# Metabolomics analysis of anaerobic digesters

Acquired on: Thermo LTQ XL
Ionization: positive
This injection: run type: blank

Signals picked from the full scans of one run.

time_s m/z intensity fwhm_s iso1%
1136 109.076 7.8e3 22 -
1136 277.105 5.8e3 8 -
1137 184.045 1.2e4 52 -
1137 302.305 8.6e3 17 -
1137 100.112 7.1e3 29 -
1138 112.896 1.4e4 12 -
1138 164.125 1.4e4 21 -
1138 305.087 1.3e4 50 -
1138 164.093 1.1e4 9 -
1138 200.027 1.0e4 5 -
1138 167.964 7.5e3 11 -
1138 158.154 6.2e3 7 -
1138 139.987 6.1e3 8 -
1139 80.993 7.7e3 18 -
1139 95.060 5.9e3 4 -
1140 164.140 1.7e4 9 -
1141 140.002 2.5e5 13 -
1141 163.968 2.5e4 11 -
1141 325.072 2.4e4 14 -
1141 158.985 1.1e4 30 -
1141 200.996 9.1e3 13 -
1141 354.907 8.7e3 6 -
1141 157.974 7.1e3 8 -
1142 64.015 1.2e5 62 -
1142 124.086 1.5e4 40 -
1142 77.071 1.4e4 14 -
1142 75.100 7.7e3 9 -
1142 240.999 6.8e3 6 -
1142 59.067 5.7e3 25 -
1143 326.068 2.2e4 11 -
1143 208.990 8.3e3 8 -
1144 164.079 2.1e4 13 -
1144 151.096 1.2e4 79 -
1145 155.154 1.0e4 29 -
1145 256.952 8.4e3 13 -
1145 294.929 7.5e3 13 -
1146 144.982 5.8e4 236 -
1146 268.097 3.0e4 9 -
1147 61.047 1.3e4 5 -
1147 82.970 6.2e3 21 -
1147 202.027 6.1e3 9 -
1148 164.107 1.2e5 10 -
1148 206.992 1.0e4 5 -
1149 166.106 2.6e5 31 -
1149 164.113 1.0e5 20 -
1149 286.106 2.5e4 30 -
1149 398.002 1.3e4 14 -
1149 200.027 1.1e4 22 -
1149 609.176 9.1e3 14 -
1149 330.336 7.8e3 10 -
1149 77.004 7.2e3 48 -
1149 298.994 7.2e3 12 -
1150 241.528 1.4e4 27 -
1150 130.058 6.6e3 8 -
1151 325.073 2.9e4 11 -
1151 81.987 2.7e4 32 -
1151 286.120 2.3e4 66 -
1151 139.991 8.0e3 29 -
1151 306.264 7.7e3 22 -
1152 164.099 2.0e4 27 -
1152 286.128 1.1e4 11 -
1152 165.965 1.1e4 22 -
1152 104.107 9.4e3 22 -
1152 455.347 7.7e3 17 -
1154 140.001 2.5e5 14 -
1154 164.116 5.0e4 7 -
1154 370.331 5.4e3 10 -
1155 74.096 2.1e5 34 -
1155 77.071 1.3e4 66 -
1156 354.941 1.1e4 14 -
1156 193.143 8.1e3 14 -
1156 163.132 7.0e3 11 -
1156 222.151 5.3e3 10 -
1157 288.120 9.1e3 7 -
1158 164.140 1.7e4 6 -
1158 164.079 1.5e4 9 -
1158 435.250 1.1e4 69 -
1158 274.274 6.3e3 6 -
1159 192.141 7.8e4 202 -
1159 158.996 7.0e4 38 -
1159 364.091 3.4e4 117 -
1159 146.094 1.7e4 19 -
1159 146.099 1.4e4 40 -
1160 101.071 4.1e4 24 -
1160 164.095 1.4e4 16 -
1160 164.142 1.3e4 9 -
1160 289.113 1.1e4 8 -
1160 158.153 8.7e3 29 -
1160 200.027 7.8e3 16 -
1160 406.202 6.9e3 12 -
1161 166.116 1.3e4 18 -
1161 302.305 9.2e3 32 -
1161 402.047 6.3e3 4 -
1161 149.081 6.2e3 7 -
1161 267.172 1.0e4 18 -
1161 123.093 5.7e3 6 -
1162 222.004 7.5e3 4 -
1162 354.906 6.5e3 18 -
1163 181.028 2.5e5 13 -
1163 268.097 4.2e4 4 -
1163 268.103 1.7e4 8 -
1163 158.986 1.1e4 22 -
1163 306.264 1.1e4 14 -
1163 286.099 9.9e3 33 -
1163 358.368 9.4e3 34 -
1163 139.990 7.9e3 27 -
1163 523.302 7.4e3 14 -
1165 114.091 1.7e4 17 -
1166 120.966 1.0e4 13 -
1166 243.287 9.4e3 29 -
1168 136.940 4.0e4 15 -
1168 571.220 9.1e3 15 -
1168 200.996 8.1e3 20 -
1168 130.058 6.4e3 7 -
1169 140.001 2.3e5 5 -
1169 114.893 7.4e3 14 -
1170 268.103 2.0e4 18 -
1170 193.143 8.9e3 17 -
1170 192.052 7.9e3 20 -
1170 139.992 6.6e3 14 -
1170 195.123 6.2e3 9 -
1171 326.067 1.8e4 22 -
1171 267.172 6.6e3 5 -
1172 164.125 1.1e4 7 -
1173 344.167 2.4e4 6 -
1173 109.076 9.0e3 17 -
1173 196.918 6.9e3 5 -
1173 164.599 6.4e3 10 -
1174 140.001 2.2e5 36 -
1174 74.096 1.8e5 10 3
1174 56.049 6.4e3 6 -
1174 324.061 5.6e3 13 -
1175 164.106 9.2e4 8 -
1175 325.073 2.8e4 37 -
1175 286.121 2.6e4 53 -
1175 81.044 9.1e3 49 -
1175 163.132 8.3e3 11 -
1175 206.992 6.8e3 16 -
1176 326.067 1.9e4 21 -
1176 269.101 8.4e3 29 -
1176 286.128 8.2e3 11 -
1176 402.047 7.1e3 8 -
1177 146.093 2.7e4 17 -
1177 164.140 2.1e4 11 -
1177 164.097 1.8e4 7 -
1177 112.895 1.7e4 10 -
1177 168.122 8.7e3 18 -
1177 194.117 6.7e3 6 -
1178 130.159 3.5e5 10 -
1178 140.001 1.8e5 4 -
1178 166.113 2.3e4 8 -
1178 59.047 7.2e3 18 -
1178 164.063 6.6e3 4 -
1179 98.975 1.1e4 36 -
1179 330.336 6.3e3 7 -
1179 164.099 1.5e4 17 -
1179 100.112 9.5e3 29 -
1179 158.986 8.7e3 8 -
1180 164.119 1.9e4 12 -
1180 124.087 1.2e4 9 -
1180 213.934 5.8e3 12 -
1181 414.322 8.6e3 10 -
1181 172.152 8.0e3 14 -
1182 523.302 8.1e3 4 -
1183 131.162 1.8e4 61 -
1183 354.941 9.6e3 16 -
1183 192.052 7.9e3 9 -
1183 120.966 7.5e3 9 -
1183 399.999 6.7e3 17 -
1184 74.096 2.0e5 6 -
1184 81.988 2.8e4 37 -
1184 146.099 1.4e4 16 -
1184 200.018 9.6e3 14 -
1184 200.027 9.6e3 14 -
1184 104.107 6.5e3 6 -
1185 286.107 2.4e4 13 -
1185 502.374 6.2e3 6 -
1186 60.045 8.6e3 14 -
1187 289.113 1.3e4 22 -
1187 158.984 1.0e4 8 -
1188 64.015 1.0e5 104 -
1188 183.047 2.8e4 7 -
1188 217.049 9.0e3 22 -
1188 168.122 8.8e3 6 -
1188 77.004 7.4e3 17 -
1189 196.918 7.5e3 11 -
1190 164.106 1.1e5 15 -
1190 256.939 1.4e4 6 -
1190 523.302 9.0e3 9 -
1190 112.896 8.7e3 4 -
1190 330.336 6.7e3 4 -
1192 325.072 2.4e4 4 -
1192 164.140 2.1e4 11 -
1192 286.107 1.9e4 16 -
1192 165.965 8.9e3 50 -
1192 193.142 8.5e3 25 -
1192 571.219 7.5e3 5 -
1192 297.965 6.7e3 4 -
1193 149.082 5.9e3 8 -
1194 321.130 7.4e3 7 -
